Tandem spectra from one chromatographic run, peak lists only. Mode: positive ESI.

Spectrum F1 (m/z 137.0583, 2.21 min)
| m/z | rel. int. |
|---|---|
| 88.0211 | 35 |
| 95.0891 | 25 |
| 98.0018 | 18 |
| 105.0320 | 24 |
| 106.0185 | 31 |
| 111.1436 | 8 |
| 122.0311 | 19 |
| 126.0449 | 56 |
| 129.0385 | 27 |
| 137.0590 | 100 |

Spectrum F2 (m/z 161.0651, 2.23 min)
| m/z | rel. int. |
|---|---|
| 97.0652 | 19 |
| 103.0346 | 16 |
| 120.0364 | 14 |
| 125.0372 | 12 |
| 125.0588 | 25 |
| 132.0438 | 15 |
| 134.0481 | 13 |
| 138.0400 | 14 |
| 139.9847 | 12 |
| 140.0599 | 14 |
| 142.0931 | 12 |
| 143.0707 | 29 |
| 143.1116 | 15 |
| 147.0468 | 11 |
| 148.0519 | 11 |
| 149.0491 | 13 |
| 150.0471 | 15 |
| 161.0652 | 100 |

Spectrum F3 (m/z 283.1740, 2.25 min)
| m/z | rel. int. |
|---|---|
| 83.0876 | 24 |
| 114.9720 | 23 |
| 133.0879 | 56 |
| 137.0620 | 22 |
| 139.0359 | 27 |
| 141.1562 | 21 |
| 162.0015 | 21 |
| 175.0486 | 22 |
| 177.1090 | 21 |
| 178.1185 | 22 |
| 192.1368 | 20 |
| 211.0708 | 33 |
| 223.0944 | 35 |
| 251.1221 | 22 |
| 261.0298 | 29 |
| 267.1607 | 21 |
| 281.1362 | 36 |
| 283.1715 | 100 |

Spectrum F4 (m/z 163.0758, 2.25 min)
| m/z | rel. int. |
|---|---|
| 95.0232 | 45 |
| 98.9726 | 26 |
| 105.0309 | 100 |
| 115.0360 | 34 |
| 129.0883 | 27 |
| 131.0451 | 32 |
| 134.0574 | 46 |
| 139.0406 | 41 |
| 140.0411 | 38 |
| 144.0789 | 30 |
| 145.0423 | 33 |
| 147.0606 | 36 |
| 151.0779 | 33 |
| 152.0540 | 48 |
| 153.0491 | 47 |
| 160.0412 | 45 |
| 160.0789 | 45 |
| 163.0724 | 65 |

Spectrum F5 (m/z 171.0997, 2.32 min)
| m/z | rel. int. |
|---|---|
| 81.0380 | 39 |
| 81.0631 | 27 |
| 93.0662 | 31 |
| 113.0994 | 30 |
| 125.9897 | 27 |
| 136.9898 | 30 |
| 138.0583 | 28 |
| 139.0113 | 31 |
| 143.0569 | 35 |
| 144.0002 | 36 |
| 150.0094 | 43 |
| 151.0803 | 29 |
| 153.0922 | 30 |
| 156.0521 | 40 |
| 158.0453 | 30 |
| 160.0729 | 33 |
| 169.0806 | 32 |
| 171.1001 | 100 |

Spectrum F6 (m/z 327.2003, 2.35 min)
| m/z | rel. int. |
|---|---|
| 89.0598 | 80 |
| 95.0503 | 47 |
| 107.0499 | 46 |
| 133.0855 | 67 |
| 134.0965 | 60 |
| 151.0974 | 47 |
| 165.0906 | 46 |
| 183.0773 | 47 |
| 191.0442 | 50 |
| 207.0662 | 48 |
| 234.0894 | 50 |
| 244.0520 | 53 |
| 268.0640 | 64 |
| 277.1182 | 47 |
| 299.0991 | 47 |
| 307.0679 | 47 |
| 309.1653 | 47 |
| 325.1620 | 100 |

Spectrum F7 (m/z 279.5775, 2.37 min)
| m/z | rel. int. |
|---|---|
| 97.0279 | 27 |
| 98.9764 | 30 |
| 123.0885 | 39 |
| 153.0540 | 35 |
| 170.0590 | 47 |
| 181.0517 | 30 |
| 181.0785 | 29 |
| 185.0177 | 59 |
| 185.0794 | 38 |
| 187.0068 | 28 |
| 210.0838 | 28 |
| 211.0539 | 41 |
| 223.0617 | 41 |
| 249.0812 | 29 |
| 250.0926 | 31 |
| 259.0638 | 97 |
| 263.0946 | 71 |
| 268.0701 | 100 |

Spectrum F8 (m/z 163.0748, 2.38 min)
| m/z | rel. int. |
|---|---|
| 84.9574 | 30 |
| 105.0339 | 100 |
| 113.0274 | 30 |
| 117.9845 | 33 |
| 122.0333 | 39 |
| 129.0927 | 39 |
| 131.0358 | 46 |
| 132.0460 | 36 |
| 132.0780 | 33 |
| 138.9795 | 35 |
| 139.0522 | 39 |
| 139.9821 | 71 |
| 140.9860 | 41 |
| 142.0527 | 41 |
| 143.9977 | 27 |
| 145.0733 | 35 |
| 152.0560 | 75 |
| 163.0711 | 56 |

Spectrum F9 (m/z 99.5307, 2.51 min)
| m/z | rel. int. |
|---|---|
| 88.0211 | 93 |
| 97.0260 | 64 |
| 97.9920 | 100 |

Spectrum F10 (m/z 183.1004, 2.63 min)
| m/z | rel. int. |
|---|---|
| 85.0638 | 24 |
| 95.0833 | 39 |
| 97.9674 | 47 |
| 107.0548 | 23 |
| 111.0829 | 26 |
| 112.0299 | 23 |
| 113.0973 | 23 |
| 113.9663 | 22 |
| 123.0449 | 35 |
| 127.0363 | 23 |
| 137.0659 | 43 |
| 141.9936 | 24 |
| 142.9641 | 22 |
| 161.0453 | 43 |
| 165.0917 | 46 |
| 166.9248 | 26 |
| 172.0496 | 29 |
| 183.0989 | 100 |

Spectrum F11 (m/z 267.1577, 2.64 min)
| m/z | rel. int. |
|---|---|
| 91.0518 | 18 |
| 95.0872 | 12 |
| 97.0656 | 12 |
| 109.0471 | 15 |
| 110.0605 | 14 |
| 137.0527 | 11 |
| 140.0458 | 14 |
| 143.1069 | 13 |
| 150.0947 | 12 |
| 181.0573 | 13 |
| 231.1355 | 16 |
| 239.0371 | 12 |
| 243.0688 | 12 |
| 249.0249 | 12 |
| 249.0469 | 12 |
| 249.1134 | 30 |
| 251.1263 | 14 |
| 267.1576 | 100 |

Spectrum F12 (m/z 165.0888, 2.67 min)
| m/z | rel. int. |
|---|---|
| 83.0442 | 9 |
| 91.0519 | 8 |
| 105.0334 | 20 |
| 116.9869 | 9 |
| 121.1062 | 13 |
| 124.0912 | 19 |
| 131.0747 | 12 |
| 132.0599 | 12 |
| 133.0625 | 10 |
| 134.0252 | 11 |
| 136.8829 | 10 |
| 142.9762 | 8 |
| 143.9931 | 9 |
| 147.1185 | 10 |
| 148.0726 | 9 |
| 152.0424 | 9 |
| 154.0568 | 13 |
| 165.0883 | 100 |

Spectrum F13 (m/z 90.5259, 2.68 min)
| m/z | rel. int. |
|---|---|
| 76.5140 | 47 |
| 79.0178 | 50 |
| 79.5150 | 34 |
| 88.0235 | 100 |

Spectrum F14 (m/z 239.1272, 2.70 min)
| m/z | rel. int. |
|---|---|
| 105.0342 | 41 |
| 111.0804 | 27 |
| 117.0987 | 22 |
| 144.1052 | 20 |
| 155.0380 | 21 |
| 155.1092 | 24 |
| 158.0579 | 21 |
| 163.0758 | 46 |
| 187.1103 | 28 |
| 195.0331 | 25 |
| 199.0322 | 21 |
| 199.0658 | 24 |
| 208.1090 | 24 |
| 210.1084 | 21 |
| 221.1161 | 29 |
| 221.1537 | 29 |
| 223.1320 | 33 |
| 239.1245 | 100 |

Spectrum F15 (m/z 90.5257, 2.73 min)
| m/z | rel. int. |
|---|---|
| 79.0175 | 100 |
| 87.7639 | 9 |
| 88.0220 | 39 |
| 88.2265 | 14 |

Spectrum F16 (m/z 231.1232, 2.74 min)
| m/z | rel. int. |
|---|---|
| 111.0806 | 76 |
| 121.1027 | 37 |
| 123.0833 | 38 |
| 139.1129 | 68 |
| 149.0958 | 49 |
| 157.0884 | 38 |
| 167.1084 | 77 |
| 167.8792 | 43 |
| 172.0957 | 59 |
| 175.0946 | 44 |
| 181.0573 | 48 |
| 184.1684 | 100 |
| 185.1198 | 40 |
| 203.1483 | 37 |
| 204.9147 | 43 |
| 213.0498 | 47 |
| 213.1075 | 51 |
| 231.1260 | 63 |

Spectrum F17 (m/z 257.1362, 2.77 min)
| m/z | rel. int. |
|---|---|
| 104.1090 | 9 |
| 105.0342 | 12 |
| 111.0802 | 13 |
| 127.0744 | 7 |
| 139.0785 | 10 |
| 141.0947 | 7 |
| 155.0899 | 7 |
| 177.0534 | 7 |
| 180.0661 | 7 |
| 181.1122 | 13 |
| 199.0957 | 16 |
| 201.1196 | 7 |
| 221.1554 | 9 |
| 228.1202 | 9 |
| 235.0791 | 11 |
| 239.1605 | 10 |
| 245.1154 | 11 |
| 257.1353 | 100 |

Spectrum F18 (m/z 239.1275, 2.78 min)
| m/z | rel. int. |
|---|---|
| 87.0464 | 20 |
| 105.0347 | 52 |
| 106.0369 | 26 |
| 108.0838 | 19 |
| 117.0728 | 18 |
| 123.0788 | 24 |
| 136.0861 | 20 |
| 145.0997 | 18 |
| 150.0482 | 19 |
| 163.0775 | 21 |
| 168.0647 | 19 |
| 176.0706 | 19 |
| 179.0718 | 19 |
| 199.0966 | 19 |
| 211.0736 | 17 |
| 217.0687 | 30 |
| 222.1542 | 31 |
| 239.1250 | 100 |

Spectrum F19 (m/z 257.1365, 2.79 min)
| m/z | rel. int. |
|---|---|
| 105.0361 | 19 |
| 109.0653 | 24 |
| 111.0811 | 30 |
| 113.1036 | 19 |
| 163.0733 | 29 |
| 178.0819 | 23 |
| 181.0988 | 20 |
| 181.1253 | 29 |
| 192.0954 | 18 |
| 195.0524 | 24 |
| 223.0982 | 23 |
| 229.1454 | 23 |
| 233.0479 | 23 |
| 238.1168 | 20 |
| 238.1404 | 19 |
| 239.1312 | 21 |
| 239.1635 | 23 |
| 257.1371 | 100 |

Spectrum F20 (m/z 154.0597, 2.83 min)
| m/z | rel. int. |
|---|---|
| 95.0865 | 14 |
| 109.0450 | 5 |
| 109.1010 | 5 |
| 117.0384 | 5 |
| 121.0427 | 7 |
| 122.0488 | 5 |
| 122.0691 | 5 |
| 127.0370 | 32 |
| 129.0450 | 7 |
| 134.0205 | 4 |
| 136.0342 | 6 |
| 137.1015 | 4 |
| 141.0520 | 13 |
| 143.0403 | 5 |
| 143.0593 | 4 |
| 149.0467 | 4 |
| 151.0357 | 8 |
| 154.0596 | 100 |

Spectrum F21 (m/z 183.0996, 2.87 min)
| m/z | rel. int. |
|---|---|
| 85.0678 | 24 |
| 93.0701 | 23 |
| 97.0300 | 28 |
| 97.0652 | 24 |
| 97.9664 | 24 |
| 110.0251 | 23 |
| 123.0446 | 44 |
| 125.1031 | 29 |
| 137.0969 | 48 |
| 141.9588 | 39 |
| 151.0681 | 31 |
| 154.0839 | 22 |
| 159.0768 | 24 |
| 161.0680 | 26 |
| 165.0909 | 30 |
| 168.0776 | 23 |
| 173.0702 | 26 |
| 183.1016 | 100 |

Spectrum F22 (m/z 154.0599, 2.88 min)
| m/z | rel. int. |
|---|---|
| 105.0321 | 30 |
| 109.0700 | 24 |
| 109.1023 | 29 |
| 111.0327 | 19 |
| 113.0952 | 19 |
| 122.0554 | 27 |
| 123.0569 | 19 |
| 127.0346 | 27 |
| 127.1081 | 19 |
| 131.0565 | 21 |
| 134.8898 | 33 |
| 135.0422 | 22 |
| 137.0941 | 24 |
| 138.0554 | 20 |
| 139.0500 | 23 |
| 141.0146 | 21 |
| 147.0293 | 20 |
| 154.0602 | 100 |

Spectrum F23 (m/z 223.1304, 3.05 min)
| m/z | rel. int. |
|---|---|
| 97.0672 | 7 |
| 101.1083 | 7 |
| 105.0369 | 6 |
| 109.1073 | 8 |
| 111.0808 | 7 |
| 137.0624 | 6 |
| 139.0781 | 7 |
| 139.1133 | 6 |
| 147.0799 | 6 |
| 151.0654 | 6 |
| 151.1171 | 6 |
| 152.0619 | 6 |
| 185.0654 | 7 |
| 198.1468 | 6 |
| 205.0856 | 7 |
| 207.1369 | 8 |
| 216.0857 | 7 |
| 223.1318 | 100 |

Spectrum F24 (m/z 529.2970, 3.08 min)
| m/z | rel. int. |
|---|---|
| 153.0540 | 4 |
| 181.0481 | 10 |
| 265.1452 | 7 |
| 267.1574 | 100 |
| 268.1616 | 14 |
| 285.1307 | 22 |
| 286.1355 | 4 |
| 371.1362 | 4 |

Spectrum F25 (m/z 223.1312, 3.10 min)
| m/z | rel. int. |
|---|---|
| 95.0472 | 11 |
| 119.0820 | 10 |
| 142.0717 | 11 |
| 145.0949 | 9 |
| 146.0593 | 10 |
| 155.1048 | 9 |
| 160.0812 | 10 |
| 161.0640 | 10 |
| 161.1009 | 13 |
| 162.9899 | 11 |
| 164.0679 | 9 |
| 177.0560 | 9 |
| 187.1184 | 13 |
| 191.0772 | 9 |
| 192.0871 | 12 |
| 207.1357 | 24 |
| 220.0875 | 10 |
| 223.1302 | 100 |

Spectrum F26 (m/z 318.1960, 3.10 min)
| m/z | rel. int. |
|---|---|
| 89.0600 | 100 |
| 102.0669 | 76 |
| 139.1120 | 53 |
| 146.0953 | 59 |
| 150.0620 | 55 |
| 155.0997 | 85 |
| 164.1022 | 54 |
| 167.0918 | 47 |
| 177.1201 | 77 |
| 180.0207 | 47 |
| 187.1157 | 49 |
| 199.1265 | 65 |
| 263.1661 | 49 |
| 267.0901 | 49 |
| 268.0913 | 46 |
| 279.2286 | 47 |
| 283.1506 | 55 |
| 301.1979 | 52 |

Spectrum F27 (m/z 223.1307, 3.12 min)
| m/z | rel. int. |
|---|---|
| 96.9947 | 10 |
| 129.0362 | 11 |
| 131.0837 | 10 |
| 137.0989 | 11 |
| 147.0798 | 10 |
| 149.1009 | 10 |
| 150.0654 | 13 |
| 167.1034 | 12 |
| 169.0609 | 12 |
| 171.0717 | 12 |
| 177.0586 | 10 |
| 177.0930 | 10 |
| 178.1264 | 10 |
| 186.1324 | 10 |
| 190.0287 | 10 |
| 204.1044 | 10 |
| 206.8860 | 11 |
| 223.1315 | 100 |

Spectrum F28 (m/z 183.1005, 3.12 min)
| m/z | rel. int. |
|---|---|
| 83.0505 | 17 |
| 85.0766 | 20 |
| 117.0362 | 19 |
| 121.1017 | 18 |
| 123.0808 | 29 |
| 123.1179 | 35 |
| 124.9897 | 35 |
| 125.0579 | 33 |
| 146.1097 | 22 |
| 148.1184 | 20 |
| 151.0679 | 35 |
| 155.0874 | 18 |
| 158.0203 | 21 |
| 160.0737 | 35 |
| 161.0185 | 17 |
| 164.1209 | 18 |
| 171.0704 | 18 |
| 183.0982 | 100 |

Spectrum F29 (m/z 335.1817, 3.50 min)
| m/z | rel. int. |
|---|---|
| 93.0682 | 10 |
| 105.0320 | 14 |
| 141.0947 | 11 |
| 178.9978 | 10 |
| 182.0699 | 10 |
| 193.0942 | 10 |
| 227.0854 | 11 |
| 229.0129 | 11 |
| 247.0880 | 11 |
| 250.0645 | 10 |
| 269.0836 | 10 |
| 292.1609 | 10 |
| 299.1495 | 20 |
| 299.1828 | 11 |
| 304.1206 | 10 |
| 305.7767 | 10 |
| 325.1432 | 10 |
| 335.1830 | 100 |

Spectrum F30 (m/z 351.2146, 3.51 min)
| m/z | rel. int. |
|---|---|
| 98.0353 | 3 |
| 127.0722 | 4 |
| 160.1192 | 3 |
| 164.1163 | 3 |
| 181.0894 | 4 |
| 191.0597 | 4 |
| 235.0969 | 5 |
| 238.0638 | 4 |
| 257.1312 | 3 |
| 269.0331 | 3 |
| 277.1030 | 4 |
| 293.1412 | 4 |
| 307.1447 | 7 |
| 324.6954 | 3 |
| 333.2089 | 6 |
| 349.1568 | 7 |
| 349.2014 | 5 |
| 351.2143 | 100 |

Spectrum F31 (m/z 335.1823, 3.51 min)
| m/z | rel. int. |
|---|---|
| 123.0436 | 8 |
| 134.0942 | 8 |
| 161.0741 | 9 |
| 169.0869 | 8 |
| 173.1276 | 10 |
| 179.0578 | 9 |
| 181.0486 | 9 |
| 185.0870 | 8 |
| 223.1034 | 8 |
| 229.0897 | 9 |
| 271.1078 | 9 |
| 275.1295 | 8 |
| 313.1111 | 11 |
| 315.1228 | 11 |
| 319.1910 | 8 |
| 327.6528 | 9 |
| 333.1573 | 10 |
| 335.1821 | 100 |

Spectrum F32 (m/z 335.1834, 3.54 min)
| m/z | rel. int. |
|---|---|
| 89.0595 | 28 |
| 130.1181 | 13 |
| 149.0783 | 17 |
| 154.0641 | 13 |
| 177.0905 | 14 |
| 206.1290 | 16 |
| 207.1035 | 14 |
| 208.1405 | 16 |
| 225.1303 | 13 |
| 243.1646 | 13 |
| 256.1088 | 15 |
| 277.1161 | 14 |
| 281.1776 | 19 |
| 301.1894 | 15 |
| 316.2196 | 18 |
| 333.1617 | 26 |
| 333.1979 | 14 |
| 335.1814 | 100 |

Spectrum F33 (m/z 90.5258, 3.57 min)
| m/z | rel. int. |
|---|---|
| 79.0191 | 32 |
| 86.0310 | 38 |
| 86.0624 | 8 |
| 88.0227 | 100 |
| 88.0939 | 18 |

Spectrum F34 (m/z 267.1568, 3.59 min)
| m/z | rel. int. |
|---|---|
| 81.0692 | 7 |
| 85.1096 | 6 |
| 102.1204 | 6 |
| 109.0595 | 7 |
| 121.1009 | 7 |
| 149.0952 | 10 |
| 149.1316 | 7 |
| 181.0572 | 8 |
| 183.1257 | 7 |
| 207.1398 | 9 |
| 211.0966 | 6 |
| 219.1093 | 7 |
| 237.1657 | 6 |
| 249.1125 | 6 |
| 249.1466 | 9 |
| 249.1880 | 6 |
| 250.1564 | 7 |
| 267.1568 | 100 |

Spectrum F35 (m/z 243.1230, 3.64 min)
| m/z | rel. int. |
|---|---|
| 93.0720 | 67 |
| 97.0280 | 46 |
| 97.0657 | 28 |
| 133.1021 | 36 |
| 149.0963 | 29 |
| 151.1105 | 41 |
| 155.1045 | 44 |
| 161.0952 | 41 |
| 184.0726 | 28 |
| 186.1189 | 32 |
| 189.0922 | 34 |
| 194.7887 | 31 |
| 197.1254 | 37 |
| 210.0638 | 29 |
| 225.1118 | 77 |
| 225.1501 | 40 |
| 241.1689 | 32 |
| 243.1228 | 100 |

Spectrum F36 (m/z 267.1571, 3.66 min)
| m/z | rel. int. |
|---|---|
| 101.0610 | 13 |
| 105.0293 | 12 |
| 109.1004 | 10 |
| 149.0598 | 26 |
| 151.0756 | 10 |
| 167.0729 | 12 |
| 169.0513 | 14 |
| 183.1043 | 10 |
| 194.1925 | 11 |
| 208.0974 | 11 |
| 209.0765 | 10 |
| 209.1202 | 12 |
| 236.1050 | 12 |
| 238.1250 | 10 |
| 249.1511 | 21 |
| 249.1849 | 13 |
| 250.0896 | 11 |
| 267.1559 | 100 |

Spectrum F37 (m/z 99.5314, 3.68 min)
| m/z | rel. int. |
|---|---|
| 82.0110 | 83 |
| 88.0006 | 100 |
| 88.0211 | 81 |
| 97.9939 | 72 |

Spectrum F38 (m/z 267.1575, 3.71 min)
| m/z | rel. int. |
|---|---|
| 95.0872 | 29 |
| 101.0623 | 20 |
| 113.0930 | 17 |
| 123.0480 | 16 |
| 125.0609 | 30 |
| 137.0782 | 16 |
| 165.0958 | 17 |
| 167.1046 | 17 |
| 170.0604 | 29 |
| 171.0626 | 17 |
| 171.0860 | 16 |
| 183.1096 | 21 |
| 186.0376 | 17 |
| 209.1485 | 16 |
| 220.0934 | 17 |
| 231.1397 | 18 |
| 234.0955 | 17 |
| 267.1540 | 100 |

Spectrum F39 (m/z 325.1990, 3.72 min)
| m/z | rel. int. |
|---|---|
| 89.0632 | 42 |
| 127.1125 | 54 |
| 137.0936 | 41 |
| 151.0779 | 59 |
| 164.1315 | 42 |
| 167.1072 | 46 |
| 205.1245 | 39 |
| 214.1319 | 41 |
| 221.1183 | 62 |
| 235.1309 | 75 |
| 255.1741 | 49 |
| 289.1778 | 100 |
| 291.1599 | 43 |
| 291.1997 | 65 |
| 306.1867 | 40 |
| 307.1918 | 42 |
| 323.1833 | 85 |
| 325.1975 | 99 |

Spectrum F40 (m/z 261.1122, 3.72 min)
| m/z | rel. int. |
|---|---|
| 93.0720 | 35 |
| 98.0707 | 36 |
| 107.0507 | 32 |
| 113.0951 | 54 |
| 117.0615 | 32 |
| 157.1194 | 32 |
| 173.0681 | 33 |
| 173.1126 | 40 |
| 173.1335 | 32 |
| 174.0556 | 37 |
| 177.0878 | 34 |
| 177.1301 | 32 |
| 223.9261 | 36 |
| 224.1439 | 35 |
| 233.1171 | 38 |
| 240.1265 | 35 |
| 241.1134 | 32 |
| 261.1118 | 100 |

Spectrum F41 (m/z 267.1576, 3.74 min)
| m/z | rel. int. |
|---|---|
| 99.0813 | 11 |
| 121.0995 | 15 |
| 133.0555 | 12 |
| 144.0431 | 12 |
| 151.1153 | 13 |
| 161.0992 | 12 |
| 167.0660 | 12 |
| 186.1243 | 11 |
| 192.0264 | 11 |
| 198.1019 | 13 |
| 203.1539 | 10 |
| 211.1486 | 13 |
| 246.0906 | 19 |
| 246.1218 | 11 |
| 247.0616 | 12 |
| 249.1600 | 15 |
| 258.1043 | 13 |
| 267.1573 | 100 |

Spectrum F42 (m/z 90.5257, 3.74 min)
| m/z | rel. int. |
|---|---|
| 77.2705 | 17 |
| 79.0168 | 40 |
| 87.0019 | 32 |
| 88.0239 | 100 |
| 88.5236 | 27 |

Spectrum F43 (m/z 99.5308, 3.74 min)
| m/z | rel. int. |
|---|---|
| 79.0175 | 51 |
| 87.0056 | 67 |
| 88.0081 | 69 |
| 90.9437 | 48 |
| 96.0103 | 26 |
| 97.0260 | 100 |
| 97.9900 | 26 |

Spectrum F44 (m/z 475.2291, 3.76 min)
| m/z | rel. int. |
|---|---|
| 95.0852 | 9 |
| 133.0860 | 10 |
| 143.0617 | 10 |
| 159.0768 | 11 |
| 161.1321 | 10 |
| 179.0750 | 10 |
| 233.0784 | 18 |
| 249.1101 | 100 |
| 249.1447 | 16 |
| 250.1131 | 22 |
| 265.0766 | 17 |
| 283.0812 | 18 |
| 287.0587 | 9 |
| 389.6976 | 9 |
| 456.2931 | 11 |
| 473.2447 | 13 |
| 473.3294 | 12 |
| 475.2316 | 9 |

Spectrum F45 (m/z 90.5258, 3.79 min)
| m/z | rel. int. |
|---|---|
| 79.0145 | 100 |
| 84.8970 | 54 |
| 88.0244 | 52 |
| 88.0715 | 6 |

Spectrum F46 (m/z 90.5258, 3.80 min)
| m/z | rel. int. |
|---|---|
| 79.0168 | 76 |
| 88.0233 | 100 |

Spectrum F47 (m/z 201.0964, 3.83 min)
| m/z | rel. int. |
|---|---|
| 85.0656 | 26 |
| 97.9762 | 22 |
| 101.0483 | 24 |
| 109.1061 | 32 |
| 115.0445 | 32 |
| 126.0481 | 26 |
| 137.0922 | 22 |
| 141.0853 | 30 |
| 152.0791 | 24 |
| 155.0503 | 27 |
| 165.0549 | 26 |
| 181.8875 | 22 |
| 182.1290 | 24 |
| 190.0836 | 26 |
| 191.0827 | 24 |
| 193.0998 | 34 |
| 199.0882 | 25 |
| 201.0974 | 100 |

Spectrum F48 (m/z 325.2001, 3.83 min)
| m/z | rel. int. |
|---|---|
| 155.1073 | 73 |
| 159.0793 | 67 |
| 165.0899 | 59 |
| 175.1117 | 61 |
| 183.1030 | 100 |
| 195.0764 | 65 |
| 202.0447 | 56 |
| 209.1198 | 59 |
| 209.1509 | 56 |
| 228.0932 | 58 |
| 246.1094 | 56 |
| 251.1486 | 56 |
| 290.1865 | 61 |
| 301.1014 | 58 |
| 307.1870 | 63 |
| 309.2064 | 71 |
| 323.1785 | 67 |
| 325.1988 | 98 |

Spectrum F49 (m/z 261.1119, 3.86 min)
| m/z | rel. int. |
|---|---|
| 94.0760 | 22 |
| 95.0465 | 22 |
| 133.1015 | 20 |
| 166.9429 | 25 |
| 169.0694 | 22 |
| 174.0898 | 22 |
| 181.0707 | 24 |
| 200.0995 | 23 |
| 215.1428 | 22 |
| 221.0413 | 22 |
| 222.0549 | 28 |
| 225.1530 | 30 |
| 225.9993 | 30 |
| 226.1218 | 22 |
| 245.1093 | 24 |
| 249.9452 | 23 |
| 253.0540 | 24 |
| 261.1159 | 100 |

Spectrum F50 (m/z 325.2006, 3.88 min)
| m/z | rel. int. |
|---|---|
| 81.0720 | 63 |
| 121.0992 | 61 |
| 127.1123 | 59 |
| 143.0860 | 55 |
| 151.0718 | 48 |
| 151.1121 | 48 |
| 167.1021 | 45 |
| 183.1050 | 48 |
| 185.0842 | 46 |
| 205.1238 | 48 |
| 219.0779 | 46 |
| 287.1699 | 46 |
| 289.1865 | 79 |
| 291.1913 | 59 |
| 305.1653 | 56 |
| 307.2013 | 100 |
| 309.2102 | 83 |
| 323.1780 | 75 |

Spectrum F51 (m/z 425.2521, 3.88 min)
| m/z | rel. int. |
|---|---|
| 109.0616 | 14 |
| 167.1062 | 12 |
| 179.1096 | 12 |
| 183.0692 | 12 |
| 183.1011 | 10 |
| 225.1093 | 19 |
| 227.1097 | 11 |
| 255.1773 | 12 |
| 267.0799 | 12 |
| 271.1568 | 10 |
| 287.1497 | 11 |
| 308.1489 | 11 |
| 391.2279 | 10 |
| 407.1861 | 12 |
| 409.2574 | 15 |
| 423.1971 | 14 |
| 423.2388 | 35 |
| 425.2499 | 100 |

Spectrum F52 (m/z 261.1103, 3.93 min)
| m/z | rel. int. |
|---|---|
| 82.0253 | 24 |
| 97.1317 | 26 |
| 99.0411 | 36 |
| 109.0968 | 24 |
| 117.0620 | 20 |
| 123.0854 | 28 |
| 160.1216 | 25 |
| 164.0754 | 24 |
| 175.0773 | 25 |
| 184.0900 | 23 |
| 207.1576 | 22 |
| 210.1069 | 23 |
| 211.0994 | 22 |
| 221.0647 | 20 |
| 235.0698 | 19 |
| 237.0492 | 20 |
| 245.1526 | 25 |
| 261.1140 | 100 |

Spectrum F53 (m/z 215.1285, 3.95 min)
| m/z | rel. int. |
|---|---|
| 109.1090 | 38 |
| 118.0342 | 37 |
| 118.0752 | 52 |
| 142.0267 | 39 |
| 145.0231 | 38 |
| 146.0713 | 36 |
| 151.1107 | 42 |
| 155.1072 | 37 |
| 155.1394 | 39 |
| 179.1161 | 48 |
| 181.1295 | 41 |
| 194.1011 | 48 |
| 195.0968 | 54 |
| 195.1273 | 36 |
| 197.1132 | 54 |
| 205.0997 | 46 |
| 206.1117 | 39 |
| 215.1253 | 100 |

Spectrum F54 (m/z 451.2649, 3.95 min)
| m/z | rel. int. |
|---|---|
| 83.0495 | 13 |
| 220.1385 | 17 |
| 221.0766 | 22 |
| 235.1644 | 13 |
| 251.1302 | 16 |
| 251.1618 | 16 |
| 252.1596 | 20 |
| 261.1316 | 14 |
| 278.1883 | 14 |
| 291.2373 | 13 |
| 304.1449 | 15 |
| 326.1585 | 14 |
| 332.1643 | 14 |
| 348.8150 | 14 |
| 415.2615 | 14 |
| 433.2455 | 17 |
| 449.2515 | 40 |
| 451.2662 | 100 |

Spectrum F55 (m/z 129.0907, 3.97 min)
| m/z | rel. int. |
|---|---|
| 100.0853 | 30 |
| 129.0919 | 100 |

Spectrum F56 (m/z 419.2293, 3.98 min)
| m/z | rel. int. |
|---|---|
| 91.0537 | 55 |
| 103.0399 | 61 |
| 107.0848 | 47 |
| 127.0403 | 100 |
| 145.0492 | 62 |
| 167.0481 | 43 |
| 200.1106 | 43 |
| 217.1165 | 40 |
| 236.0800 | 37 |
| 245.1434 | 40 |
| 248.1640 | 42 |
| 277.1116 | 41 |
| 349.1642 | 40 |
| 361.1574 | 50 |
| 373.1879 | 37 |
| 381.1884 | 39 |
| 401.2740 | 38 |
| 417.2263 | 74 |

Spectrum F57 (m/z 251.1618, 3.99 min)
| m/z | rel. int. |
|---|---|
| 91.0555 | 8 |
| 105.0299 | 9 |
| 107.0839 | 10 |
| 133.0967 | 9 |
| 136.0767 | 8 |
| 177.1273 | 7 |
| 179.1095 | 8 |
| 188.0659 | 9 |
| 191.1458 | 8 |
| 195.0661 | 8 |
| 196.0865 | 7 |
| 222.1194 | 7 |
| 228.1291 | 8 |
| 229.1452 | 8 |
| 230.0369 | 9 |
| 230.1032 | 8 |
| 241.1040 | 8 |
| 251.1615 | 100 |

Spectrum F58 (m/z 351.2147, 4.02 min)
| m/z | rel. int. |
|---|---|
| 93.0715 | 5 |
| 99.0458 | 4 |
| 114.0904 | 6 |
| 157.0771 | 4 |
| 164.0883 | 5 |
| 165.1291 | 5 |
| 188.1482 | 4 |
| 205.1355 | 4 |
| 221.1152 | 4 |
| 223.1005 | 4 |
| 228.2045 | 5 |
| 245.0484 | 5 |
| 253.1236 | 4 |
| 293.1821 | 4 |
| 334.2138 | 6 |
| 349.1604 | 6 |
| 349.1931 | 19 |
| 351.2158 | 100 |

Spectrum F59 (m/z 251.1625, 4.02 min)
| m/z | rel. int. |
|---|---|
| 105.0341 | 18 |
| 105.0749 | 15 |
| 122.0993 | 15 |
| 149.0953 | 30 |
| 155.1073 | 23 |
| 161.0641 | 15 |
| 179.0405 | 16 |
| 185.0519 | 23 |
| 185.0816 | 15 |
| 208.0890 | 18 |
| 209.0940 | 18 |
| 212.0933 | 18 |
| 215.1778 | 19 |
| 230.0270 | 15 |
| 239.1141 | 15 |
| 241.0981 | 15 |
| 242.1179 | 18 |
| 251.1624 | 100 |

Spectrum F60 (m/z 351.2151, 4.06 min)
| m/z | rel. int. |
|---|---|
| 93.0697 | 12 |
| 95.0843 | 7 |
| 121.1040 | 5 |
| 137.0969 | 6 |
| 147.1157 | 9 |
| 176.0680 | 5 |
| 189.1155 | 5 |
| 209.1180 | 7 |
| 211.1458 | 6 |
| 231.1300 | 5 |
| 259.2048 | 9 |
| 263.1049 | 5 |
| 277.2155 | 10 |
| 291.1208 | 6 |
| 349.1432 | 8 |
| 349.2019 | 10 |
| 349.2471 | 12 |
| 351.2150 | 100 |

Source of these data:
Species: Homo sapiens
MS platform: maXis (Bruker Daltonics maXis series)
Preparation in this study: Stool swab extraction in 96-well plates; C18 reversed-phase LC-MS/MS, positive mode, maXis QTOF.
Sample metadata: material: human stool
Data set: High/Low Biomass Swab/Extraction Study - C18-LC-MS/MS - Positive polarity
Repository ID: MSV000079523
